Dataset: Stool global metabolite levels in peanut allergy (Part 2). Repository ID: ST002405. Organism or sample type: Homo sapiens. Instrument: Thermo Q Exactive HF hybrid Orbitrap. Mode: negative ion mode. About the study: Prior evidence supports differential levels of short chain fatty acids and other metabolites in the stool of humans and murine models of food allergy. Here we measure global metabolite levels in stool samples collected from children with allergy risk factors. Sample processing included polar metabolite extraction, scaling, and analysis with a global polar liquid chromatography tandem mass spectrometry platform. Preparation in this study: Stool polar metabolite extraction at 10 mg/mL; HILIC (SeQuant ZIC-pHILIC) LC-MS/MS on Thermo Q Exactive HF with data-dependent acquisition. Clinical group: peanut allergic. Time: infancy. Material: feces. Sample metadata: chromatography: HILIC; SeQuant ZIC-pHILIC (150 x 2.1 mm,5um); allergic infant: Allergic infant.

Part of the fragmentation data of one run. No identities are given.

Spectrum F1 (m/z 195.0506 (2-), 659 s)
195.0509 100
75.0078 32
129.0186 25
177.0402 14
99.0078 8
59.0128 7
87.0078 6
105.0185 5
159.0296 5
71.0128 5
147.0292 4
151.0395 3
107.0494 3
72.9921 3
89.0234 2
85.0286 2
111.0072 1
57.0333 1
141.0181 1
101.0229 1

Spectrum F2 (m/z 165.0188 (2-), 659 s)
75.0077 100
121.0286 86
129.0186 32
165.0193 13
59.0127 10
99.0079 8
147.0292 7
71.0128 7
72.9922 6
87.0078 5
85.0284 5
149.0087 3

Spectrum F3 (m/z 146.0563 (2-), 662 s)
103.0504 100

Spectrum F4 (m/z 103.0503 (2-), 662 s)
103.0503 100
74.0238 41
72.0078 31
83.1722 9
91.2920 6
83.2034 6
79.6914 6
83.4144 6
79.7472 6
79.7248 6
76.3287 6
76.3534 5
79.7037 5
91.4835 5
77.9560 5
77.3821 5
83.4488 5
79.7858 5
53.0822 4

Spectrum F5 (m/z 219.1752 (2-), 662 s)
219.1755 100
129.0377 3
128.0345 1
89.0232 1
201.0585 1
175.0811 1
87.3853 1
83.4846 1
54.1325 1
183.8924 1
76.1958 1
83.2143 1
159.0886 1
79.6326 1
133.0651 1
79.8147 1
87.2167 1
155.6508 1
147.2223 1
196.7653 1
216.5298 1
83.2953 1
76.1907 1
83.3011 1
76.2158 1
72.9866 1
79.5619 1
139.7451 1
75.0411 1
50.4772 1
167.9745 1
124.9638 1

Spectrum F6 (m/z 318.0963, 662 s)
171.0060 100
78.9580 56
197.0220 19
60.9920 16
124.9998 11
152.9956 9
96.9687 9
256.0970 9

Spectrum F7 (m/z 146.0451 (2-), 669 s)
85.0285 100
103.0504 83
146.0455 16
102.0551 8
155.6023 4

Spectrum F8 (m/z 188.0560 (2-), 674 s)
128.0345 100
188.0562 84
102.0551 65
170.0454 46
144.0659 45
59.0128 35
100.0759 13
146.0453 10
88.0393 8
58.0288 7
126.0552 7
98.0238 3
146.0817 3

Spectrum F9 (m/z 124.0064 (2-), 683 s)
124.0066 100
79.9564 78

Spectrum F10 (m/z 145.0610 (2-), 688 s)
145.0612 100
127.0504 68
128.0345 27
84.0446 17
109.0398 13
101.0705 10
125.0346 5
83.0490 5
107.8898 4
83.8348 4
58.9422 4
101.0600 4
96.2366 3
133.8284 3
76.7644 3
54.1331 3
83.6377 3
79.9644 3
83.5994 3
74.0234 3
76.7050 3
84.0500 3
80.0345 3
79.9790 3
125.5313 3
87.8683 2
159.0903 2
53.6992 2
124.4074 2
87.7825 2
83.9794 2
70.5033 2
62.9334 2

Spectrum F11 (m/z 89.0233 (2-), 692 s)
89.0234 100
59.0126 9
71.0126 5
86.3730 2
96.2345 2
83.6581 2
83.6782 2
76.5373 2
70.7030 2
76.5946 2
72.9919 2
77.9484 2
79.9104 1
91.7807 1
91.8146 1
76.5544 1
50.0339 1
76.5601 1
58.9401 1
57.6007 1
83.6385 1
62.7106 1
62.7184 1

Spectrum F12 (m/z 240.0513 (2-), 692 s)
124.0396 100
94.0288 34
115.0028 20
240.0504 20
66.0338 12
71.0128 4
196.0611 4
222.0699 4

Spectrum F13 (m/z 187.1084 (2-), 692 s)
145.0976 100
187.1086 47
143.1185 11
169.0979 6

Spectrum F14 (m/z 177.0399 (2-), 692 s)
177.0401 100
87.0077 37
115.0391 17
89.0234 15
71.0492 7
131.0341 6
85.0285 5
159.0289 4
75.0076 3
87.0439 3
71.0127 1

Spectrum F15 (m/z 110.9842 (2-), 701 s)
78.9581 100
110.9844 4

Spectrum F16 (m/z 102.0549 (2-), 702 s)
102.0551 100
83.6981 3
77.9470 3
91.8615 3
96.2306 3
80.0426 3
80.0186 3
76.5810 3
80.0232 3
96.3988 3
106.5354 3
86.3705 3
112.2178 3
76.5990 2
83.6228 2
76.5162 2
87.6320 2
66.5144 2
111.8462 2
79.9190 2
87.5568 2
56.2516 2

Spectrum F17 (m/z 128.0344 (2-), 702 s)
128.0345 100
82.0286 3
86.3660 1
76.3988 1
64.4192 1
133.5908 1
70.7011 1
96.2300 1
87.5002 1
91.7186 1
101.0613 1
76.4556 1
73.1684 1
91.6883 1
93.3551 1
83.5602 1
79.8322 1
54.1311 1
73.2983 1
63.2239 1
74.0657 1
75.8841 1

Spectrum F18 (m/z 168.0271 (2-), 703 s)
168.0274 100
100.0395 26
140.0321 6
98.0232 2
150.0164 2
86.9685 1
184.0210 1

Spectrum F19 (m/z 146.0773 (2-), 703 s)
102.0551 100
128.0345 66

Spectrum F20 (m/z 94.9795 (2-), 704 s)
76.9690 100
94.9797 40

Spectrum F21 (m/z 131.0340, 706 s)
87.0442 100
131.0342 35
113.0234 10
69.0335 9

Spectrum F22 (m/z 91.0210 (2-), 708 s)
74.9897 100
93.0004 67
91.0211 17
59.9662 11
75.9607 4
59.0124 3

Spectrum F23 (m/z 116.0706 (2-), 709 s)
116.0708 100
107.8801 2
77.3366 1
77.8128 1
77.1116 1
77.9444 1
96.2269 1
77.7560 1
77.3033 1
77.3901 1
71.7208 1
54.3313 1

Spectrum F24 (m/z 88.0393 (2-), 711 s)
88.0394 100
59.0125 7
96.2308 4
83.5447 3
107.8892 3
86.3709 3
83.6446 2
76.4404 2
77.9476 2
70.7024 2
76.4968 2
91.8028 2

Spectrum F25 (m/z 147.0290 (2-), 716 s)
147.0293 100
87.0078 90
85.0285 56
129.0187 20
57.0335 18
103.0586 11
103.0391 10
129.0380 8
59.0128 5
102.0550 3

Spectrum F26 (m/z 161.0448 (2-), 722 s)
161.0450 100
143.0343 53
99.0443 29
117.0548 22
101.0234 20
71.0492 16
59.0128 14
115.0392 8
71.0126 5
85.0283 4
97.0285 4
57.0333 4
131.0341 3
77.9492 2
73.0285 2

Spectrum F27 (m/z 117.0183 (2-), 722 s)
73.0285 100
117.0183 7

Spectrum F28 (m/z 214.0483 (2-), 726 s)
214.0487 100
78.9580 77
140.0110 44
152.9952 15

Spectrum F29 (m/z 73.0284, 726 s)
73.0285 100
55.0178 10
63.0184 1
54.1318 1
69.9453 1
64.4220 1

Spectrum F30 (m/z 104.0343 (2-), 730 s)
74.0237 100
72.0080 66
104.0344 59
96.2404 5
76.4599 4
83.5698 4
83.5019 3
79.8039 3
79.8963 3
83.5635 3
76.3730 3
79.8907 3
73.2357 3

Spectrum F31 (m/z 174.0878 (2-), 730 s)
131.0818 100
128.0345 60
130.0502 34
156.0296 18
88.0394 16
102.0551 15
112.0395 12
86.0602 9
59.0128 6
114.0188 5
58.0288 5
115.0027 3

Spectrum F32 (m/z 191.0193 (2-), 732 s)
59.0128 100
112.9871 44
103.0028 31
87.0078 30
191.0202 11
129.0548 6
173.0444 5
130.9976 4
85.0283 3
83.0492 3

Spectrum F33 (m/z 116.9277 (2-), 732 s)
73.0285 100
116.9276 10
99.9248 5
99.0079 5

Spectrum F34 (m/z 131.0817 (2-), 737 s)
131.0818 100
87.0442 17
70.6996 2
133.4806 2
73.7395 2
107.8851 2
80.6066 1
58.9394 1
67.8445 1
84.3102 1
76.9794 1
86.3698 1
77.9496 1
77.0535 1
83.0604 1
56.7357 1
77.0117 1
70.5947 1
80.5166 1
80.4376 1
80.5109 1
64.2133 1
133.4695 1
101.9036 1
73.8877 1
54.1305 1
101.7908 1
73.8700 1
73.7589 1

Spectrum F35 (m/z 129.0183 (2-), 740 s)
85.0285 100
129.0185 71
101.0235 44

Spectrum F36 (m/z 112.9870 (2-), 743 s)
68.9947 100
112.9869 36
84.9918 9

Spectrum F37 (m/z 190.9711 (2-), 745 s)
59.0128 100
112.9871 45
103.0027 31
87.0077 22
130.9977 5

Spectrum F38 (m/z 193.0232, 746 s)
59.0128 100
61.0170 40
114.9915 35
112.9871 24
105.0069 23
103.0027 22
87.0078 18
89.0118 14
193.0217 10
105.0182 9
60.0160 7
75.0073 6
133.0019 4

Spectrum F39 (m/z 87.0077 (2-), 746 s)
87.0079 100
77.0923 12
73.7185 10
54.1328 9
70.8455 9
96.2357 9
70.6031 8
77.0798 8
73.7794 8
59.7966 6

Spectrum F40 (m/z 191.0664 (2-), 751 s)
59.0128 100
112.9871 44
103.0027 30
87.0077 22
130.9977 5
